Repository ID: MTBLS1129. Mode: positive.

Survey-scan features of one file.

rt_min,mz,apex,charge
1.87,383.010,2.5e3,-
1.88,112.050,1.2e4,-
1.88,354.030,1.0e4,2
1.88,574.133,4.6e3,1
1.88,335.056,3.9e3,-
1.88,268.107,3.9e3,-
1.88,556.006,3.6e3,-
1.88,236.992,3.2e3,-
1.88,247.167,3.1e3,-
1.88,306.541,2.9e3,-
1.88,252.110,2.8e3,-
1.88,152.056,1.9e4,-
1.88,669.105,1.3e4,1
1.88,307.064,1.2e4,1
1.88,550.117,4.6e3,1
1.88,294.538,2.7e3,-
1.88,518.055,2.7e3,1
1.88,363.036,2.4e3,-
1.88,632.100,2.3e3,-
1.89,479.580,1.5e4,2
1.89,498.555,9.0e3,2
1.89,310.176,6.8e3,1
1.89,517.527,3.5e3,-
1.89,490.572,2.9e3,2
1.89,707.052,2.4e3,-
1.89,487.578,3.2e3,2
1.90,254.161,5.0e3,-
1.90,487.042,3.6e3,-
1.90,263.071,1.4e4,1
1.90,267.029,1.4e4,-
1.90,204.035,9.4e3,-
1.90,302.001,8.4e3,-
1.90,572.134,7.4e3,-
1.90,453.065,7.4e3,1
1.90,77.038,6.0e3,-
1.90,391.093,5.1e3,-
1.90,534.192,3.2e3,-
1.90,388.086,2.8e3,2
1.90,385.084,2.5e3,-
1.90,654.103,2.4e3,-
1.90,377.052,2.4e3,-
1.90,467.077,2.2e3,-
1.91,102.046,1.4e4,-
1.91,333.991,1.2e4,-
1.91,91.054,1.2e4,1
1.91,119.072,1.0e4,-
1.91,131.049,9.6e3,-
1.91,188.068,8.4e3,-
1.91,93.070,7.3e3,1
1.91,234.059,7.1e3,1
1.91,245.061,5.3e3,-
1.91,339.064,4.3e3,-
1.91,233.552,3.6e3,-
1.91,117.057,3.5e3,-
1.91,286.574,3.2e3,-
1.91,246.206,2.5e3,-
1.91,336.023,2.5e3,-
1.91,393.028,2.3e3,-
1.91,107.048,2.3e3,-
1.91,272.021,4.6e3,-
1.91,352.000,4.3e3,-
1.91,210.050,3.8e3,-
1.92,491.586,7.5e3,-
1.92,279.092,6.8e3,-
1.92,439.598,4.7e3,-
1.92,510.562,4.4e3,2
1.92,499.583,3.1e3,2
1.92,992.296,2.3e3,2
1.92,592.611,4.5e3,-
1.92,611.587,3.4e3,-
1.92,619.581,2.2e3,-
1.93,573.142,6.6e3,1
1.93,306.051,6.5e3,-
1.93,518.557,2.3e3,-
1.93,315.052,2.2e3,-
1.93,462.101,4.1e3,-
1.93,438.604,2.3e3,3
1.94,336.069,1.2e4,1
1.94,440.091,1.1e4,2
1.94,459.066,6.3e3,-
1.94,468.069,4.6e3,2
1.94,593.105,3.9e3,-
1.94,329.207,2.8e3,-
1.94,480.074,2.7e3,-
1.94,451.077,2.3e3,-
1.94,438.743,2.3e3,-
1.94,385.718,7.5e3,2
1.94,396.709,6.8e3,2
1.94,441.215,5.0e3,2
1.94,244.165,4.6e3,-
1.94,600.604,3.9e3,1
1.94,478.038,2.5e3,-
1.94,600.070,2.3e3,-
1.95,440.967,5.8e3,2
1.95,612.611,5.7e3,2
1.95,587.616,5.6e3,3
1.95,467.060,4.9e3,2
1.95,448.087,4.4e3,2
1.95,604.614,4.0e3,-
1.95,401.215,3.9e3,-
1.95,623.596,3.4e3,-
1.95,589.052,3.1e3,-
1.95,392.715,2.5e3,-
1.95,450.706,2.4e3,-
1.95,624.120,2.3e3,-
1.96,631.585,3.5e3,2
1.96,478.577,3.3e3,-
1.96,499.114,2.2e3,-
1.96,240.102,4.8e3,-
1.97,136.062,1.6e4,-
1.97,342.166,7.9e3,-
1.97,616.623,3.7e3,2
1.97,158.960,3.4e3,-
1.97,447.546,3.1e3,-
1.97,856.137,2.8e3,1
1.97,306.543,1.4e4,2
1.97,263.596,1.1e4,-
1.97,459.553,5.6e3,-
1.97,447.552,2.8e3,-
1.97,526.183,2.3e3,-
1.97,596.109,2.3e3,-
1.97,298.553,2.2e3,-
1.98,612.080,7.0e3,-
1.98,552.737,6.5e3,2
1.98,315.547,6.0e3,-
1.98,541.740,2.8e3,-
1.98,624.616,2.4e3,2
1.98,452.093,1.1e4,2
1.98,328.696,9.6e3,2
1.98,305.086,8.9e3,-
1.98,460.092,7.4e3,2
1.98,590.125,7.3e3,-
1.98,471.071,6.6e3,2
1.98,479.064,6.2e3,-
1.98,282.119,5.9e3,-
1.98,465.704,4.5e3,-
1.98,487.241,4.0e3,-
1.98,314.539,2.8e3,-
1.98,430.206,2.6e3,-
1.98,464.257,2.4e3,-
1.99,509.222,1.1e4,2
1.99,262.163,4.3e3,-
1.99,265.080,4.2e3,-
1.99,498.229,3.5e3,2
1.99,329.194,3.0e3,2
1.99,520.213,2.6e3,2
1.99,252.107,2.3e3,-
2.00,237.087,3.5e3,-
2.00,156.041,3.9e3,-
2.00,370.203,3.4e3,3
2.00,362.067,2.5e3,-
2.01,631.278,3.3e3,2
2.01,365.876,2.5e3,-
2.01,546.805,1.4e4,2
2.01,377.521,5.1e3,3
2.01,565.779,3.7e3,2
2.02,188.919,7.7e3,-
2.02,280.099,7.0e3,-
2.02,88.023,6.7e3,-
2.02,77.040,6.4e3,-
2.02,100.112,5.8e3,-
2.02,368.849,5.3e3,-
2.02,601.101,5.1e3,-
2.02,404.929,2.8e3,-
2.02,101.950,2.3e3,-
2.02,381.700,7.7e3,-
2.02,374.877,6.3e3,3
2.02,239.969,5.5e3,-
2.02,271.916,2.9e3,-
2.02,204.045,2.8e3,-
2.04,272.933,5.7e3,-
2.04,326.145,3.9e3,-
2.04,182.985,2.9e3,-
2.04,308.954,2.5e3,-
2.05,247.128,8.0e3,-
2.05,273.061,7.7e3,-
2.05,390.184,2.8e3,-
2.05,201.124,2.3e3,-
2.05,216.086,2.2e3,-
2.06,472.240,1.5e4,1
2.06,137.046,5.2e3,-
2.06,255.598,3.6e3,-
2.06,195.959,2.7e3,-
2.06,255.003,2.4e3,-
2.06,185.022,1.2e4,-
2.06,258.130,3.4e3,-
2.07,118.122,5.9e3,-
2.07,298.163,2.4e3,-
2.07,295.128,3.1e3,-
2.07,572.521,2.9e3,2
2.08,360.201,1.4e4,3
2.08,539.798,3.8e3,2
2.08,318.165,3.6e3,2
2.08,271.920,2.9e3,-
2.09,272.936,5.6e3,-
2.09,70.012,5.8e3,-
2.10,302.194,3.1e3,-
2.10,383.030,2.3e3,-
2.11,299.091,3.9e3,-
2.11,317.101,3.6e3,-
